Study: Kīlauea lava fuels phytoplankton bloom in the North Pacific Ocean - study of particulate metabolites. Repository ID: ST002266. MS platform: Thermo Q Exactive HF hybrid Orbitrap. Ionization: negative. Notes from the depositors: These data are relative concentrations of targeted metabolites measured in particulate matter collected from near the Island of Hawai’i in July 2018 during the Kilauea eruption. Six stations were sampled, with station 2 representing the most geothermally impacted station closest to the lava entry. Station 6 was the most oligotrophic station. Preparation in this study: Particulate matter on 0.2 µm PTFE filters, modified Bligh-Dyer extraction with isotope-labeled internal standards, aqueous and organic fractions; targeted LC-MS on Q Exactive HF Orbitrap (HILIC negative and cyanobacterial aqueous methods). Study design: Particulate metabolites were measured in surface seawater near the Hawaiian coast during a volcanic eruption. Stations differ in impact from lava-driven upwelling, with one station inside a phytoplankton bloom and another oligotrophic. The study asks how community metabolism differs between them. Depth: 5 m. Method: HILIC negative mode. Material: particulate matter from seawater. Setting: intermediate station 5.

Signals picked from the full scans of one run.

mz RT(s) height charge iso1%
138.859 567 1.3e5 - -
61.036 567 1.0e5 - -
226.907 567 7.7e4 - -
172.830 567 7.2e4 - -
171.831 568 3.1e5 - -
150.950 568 1.5e5 - -
178.833 568 1.2e5 - -
61.027 568 1.2e5 - -
184.927 568 4.6e4 - -
96.921 568 4.2e4 - -
253.093 569 1.1e5 - -
137.891 569 7.9e4 - -
414.164 570 1.1e5 - -
132.056 570 9.7e4 - -
208.940 570 7.2e4 - -
61.008 570 6.0e4 - -
170.833 570 1.5e5 - -
61.115 571 2.6e5 - -
60.870 571 2.6e5 - -
60.974 571 7.5e4 - -
228.905 571 6.7e4 - -
158.908 572 1.4e5 - -
217.030 572 1.2e5 - -
61.027 572 1.1e5 - -
145.051 572 7.8e4 - -
120.954 573 1.9e5 - -
289.070 573 1.9e5 - -
291.067 573 7.4e4 - -
71.013 573 6.0e4 - -
177.837 573 4.5e4 - -
154.087 573 3.7e4 - -
214.081 574 1.6e5 - -
188.903 574 1.0e5 - -
190.900 574 7.4e4 - -
130.956 574 6.2e4 - -
60.983 575 3.4e5 - -
215.033 575 3.1e5 - -
93.960 575 1.3e5 - -
222.970 575 4.9e4 - -
231.904 577 1.1e5 - -
116.917 578 6.1e4 - -
246.870 578 4.8e4 - -
268.762 579 9.3e4 - -
172.910 579 7.8e4 - -
245.086 579 7.7e4 - -
111.019 579 6.7e4 - -
216.856 579 5.6e4 - -
272.757 579 4.8e4 - -
122.951 580 1.1e5 - -
242.787 580 4.7e4 - -
194.905 580 4.4e4 - -
204.848 581 2.6e5 - -
322.729 581 2.5e5 - -
210.840 581 1.2e5 - -
162.838 581 6.6e4 - -
87.008 581 6.0e4 - -
233.901 581 5.4e4 - -
232.901 581 2.0e5 - -
115.920 581 4.0e4 - -
188.879 582 3.4e5 - -
214.859 582 1.3e5 - -
181.047 582 5.9e4 - -
338.006 582 5.1e4 - -
171.138 582 4.9e4 - -
205.849 583 8.1e4 - -
112.998 583 6.6e4 - -
130.861 583 6.4e4 - -
108.936 584 1.7e5 - -
229.048 584 1.0e5 - -
173.081 584 7.9e4 - -
187.883 584 7.8e4 - -
209.934 585 2.4e5 - -
129.091 585 5.9e4 - -
112.985 585 3.9e4 - -
166.036 586 1.4e5 - -
211.931 586 1.0e5 - -
212.928 586 6.5e4 - -
313.909 587 1.3e5 - -
164.936 588 6.7e4 - -
605.542 588 5.8e4 - -
626.131 588 5.4e4 - -
257.925 589 9.3e4 - -
110.933 589 7.7e4 - -
60.980 589 6.5e4 - -
72.992 589 6.2e4 - -
136.880 590 3.2e5 - -
83.024 590 3.0e5 - -
107.035 590 2.9e5 - -
92.024 590 8.6e4 - -
290.906 590 6.3e4 - -
186.891 590 6.3e4 - -
306.000 590 3.2e4 - -
314.906 591 2.1e5 - -
61.115 591 1.9e5 - -
60.870 591 1.8e5 - -
336.899 591 1.7e5 - -
311.913 591 1.1e5 - -
329.923 591 8.8e4 - -
130.504 591 8.2e4 - -
128.515 591 8.2e4 - -
